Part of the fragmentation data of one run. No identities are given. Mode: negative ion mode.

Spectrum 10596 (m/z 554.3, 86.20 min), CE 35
(506.5 17) (505.3 7) (504.3 100) (476.0 2)

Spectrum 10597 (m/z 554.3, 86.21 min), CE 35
(505.3 100) (504.4 57) (497.1 4)

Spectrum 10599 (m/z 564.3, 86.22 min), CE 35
(505.3 3) (504.3 100)

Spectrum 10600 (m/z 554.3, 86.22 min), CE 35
(504.4 100)

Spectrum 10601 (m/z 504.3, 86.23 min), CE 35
(280.4 24) (279.3 100) (242.3 2)

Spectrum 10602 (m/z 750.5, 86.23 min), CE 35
(690.5 100) (653.9 2)

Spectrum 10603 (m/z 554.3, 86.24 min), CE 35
(506.4 9) (505.4 25) (504.3 100)

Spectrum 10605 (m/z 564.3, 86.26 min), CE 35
(505.3 5) (504.3 100)

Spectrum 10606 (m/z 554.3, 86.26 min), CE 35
(504.3 100)

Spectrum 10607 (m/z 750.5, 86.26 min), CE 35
(690.4 100) (663.7 2)

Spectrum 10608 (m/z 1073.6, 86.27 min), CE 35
(587.2 100)

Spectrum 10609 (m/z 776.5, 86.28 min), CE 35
(716.5 100) (688.5 4)

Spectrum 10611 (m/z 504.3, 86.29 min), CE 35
(279.3 100) (242.2 2)

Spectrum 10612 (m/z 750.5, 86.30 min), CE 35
(690.5 100)

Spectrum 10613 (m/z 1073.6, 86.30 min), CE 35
(554.2 100)

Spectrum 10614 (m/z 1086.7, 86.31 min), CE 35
(987.2 65) (866.4 77) (823.6 39) (726.1 75) (505.0 100)

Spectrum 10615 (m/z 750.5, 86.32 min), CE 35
(691.4 100)

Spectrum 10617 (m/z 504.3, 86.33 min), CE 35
(279.2 100) (242.2 2)

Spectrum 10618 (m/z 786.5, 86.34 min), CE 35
(699.4 100) (437.4 3) (419.3 15) (417.4 4) (415.2 3) (283.3 8) (281.4 3) (279.3 2)

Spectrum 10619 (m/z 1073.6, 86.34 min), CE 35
(1001.6 44) (780.5 100) (554.1 27) (315.1 25)

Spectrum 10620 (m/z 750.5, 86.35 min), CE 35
(691.4 100)

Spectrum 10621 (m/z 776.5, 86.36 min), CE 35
(716.5 100) (504.5 3) (281.4 2)

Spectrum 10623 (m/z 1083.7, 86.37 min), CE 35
(709.1 33) (564.3 15) (504.3 100)

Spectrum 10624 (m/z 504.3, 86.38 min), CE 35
(279.3 100) (242.2 2)

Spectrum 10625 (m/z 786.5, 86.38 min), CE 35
(699.4 100) (437.4 4) (419.4 12) (417.3 3) (415.4 4) (283.4 5)

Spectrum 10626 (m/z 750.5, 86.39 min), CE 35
(691.5 100) (690.8 20)

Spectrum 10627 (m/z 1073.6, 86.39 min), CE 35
(1025.2 62) (554.3 62) (428.5 100)

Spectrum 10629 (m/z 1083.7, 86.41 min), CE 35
(1023.1 59) (803.1 100) (564.0 54) (329.3 96)

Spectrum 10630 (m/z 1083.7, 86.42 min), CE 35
(1023.2 37) (799.6 27) (564.3 100)

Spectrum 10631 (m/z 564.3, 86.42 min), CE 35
(506.4 100) (505.5 30) (504.4 9)

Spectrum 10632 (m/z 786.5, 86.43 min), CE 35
(699.4 100) (437.4 3) (419.4 15) (417.3 4) (415.3 4) (283.4 5) (281.5 2) (279.2 3)

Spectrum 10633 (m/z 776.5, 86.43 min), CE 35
(716.4 100) (688.6 2) (504.4 4)

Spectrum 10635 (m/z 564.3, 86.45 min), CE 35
(504.3 100) (279.3 2)

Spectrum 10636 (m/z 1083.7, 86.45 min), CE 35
(1029.7 18) (776.8 15) (564.5 100)

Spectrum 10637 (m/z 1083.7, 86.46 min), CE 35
(1066.6 34) (1040.8 14) (1010.8 16) (703.7 28) (664.3 100) (642.4 25) (564.4 15)

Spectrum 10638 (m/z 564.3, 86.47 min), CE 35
(506.3 100) (505.5 24) (504.3 10)

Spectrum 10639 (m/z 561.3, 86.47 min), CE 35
(515.2 100) (279.3 59) (255.3 6) (253.2 7)

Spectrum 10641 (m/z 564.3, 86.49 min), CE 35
(504.3 100) (279.4 3)

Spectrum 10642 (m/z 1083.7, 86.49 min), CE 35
(804.2 100) (787.6 25) (533.2 70)

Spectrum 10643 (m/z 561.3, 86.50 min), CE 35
(515.1 100) (279.3 69) (255.3 5) (253.1 6)

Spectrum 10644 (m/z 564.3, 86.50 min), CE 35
(506.3 100) (505.4 17) (504.3 9)

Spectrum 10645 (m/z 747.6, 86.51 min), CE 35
(687.6 100)

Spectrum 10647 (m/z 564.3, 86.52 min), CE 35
(504.3 100) (279.3 3)

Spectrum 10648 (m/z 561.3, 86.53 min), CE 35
(515.1 100) (279.4 65) (253.2 6)

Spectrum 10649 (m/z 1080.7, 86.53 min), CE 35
(1061.8 82) (991.4 60) (800.5 19) (787.1 74) (750.7 86) (606.0 100) (414.5 53)

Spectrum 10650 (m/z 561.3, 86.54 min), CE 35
(516.2 21) (515.2 100) (280.4 10) (279.3 52) (253.1 6)

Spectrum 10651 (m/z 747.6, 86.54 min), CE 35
(687.6 100)

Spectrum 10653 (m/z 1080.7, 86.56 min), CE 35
(800.3 100)

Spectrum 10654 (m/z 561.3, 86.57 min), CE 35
(516.2 5) (515.1 100) (280.4 3) (279.3 49) (253.2 5)

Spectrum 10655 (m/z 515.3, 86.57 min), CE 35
(279.2 100) (253.1 7)

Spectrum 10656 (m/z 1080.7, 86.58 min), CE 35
(1045.7 100) (865.9 88) (603.6 80) (560.3 79)

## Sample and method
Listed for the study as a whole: food metagenome, blank sample
Mass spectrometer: LTQ-FT (Thermo Fisher Scientific)
Run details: food: Bread; organism: food metagenome
Dataset: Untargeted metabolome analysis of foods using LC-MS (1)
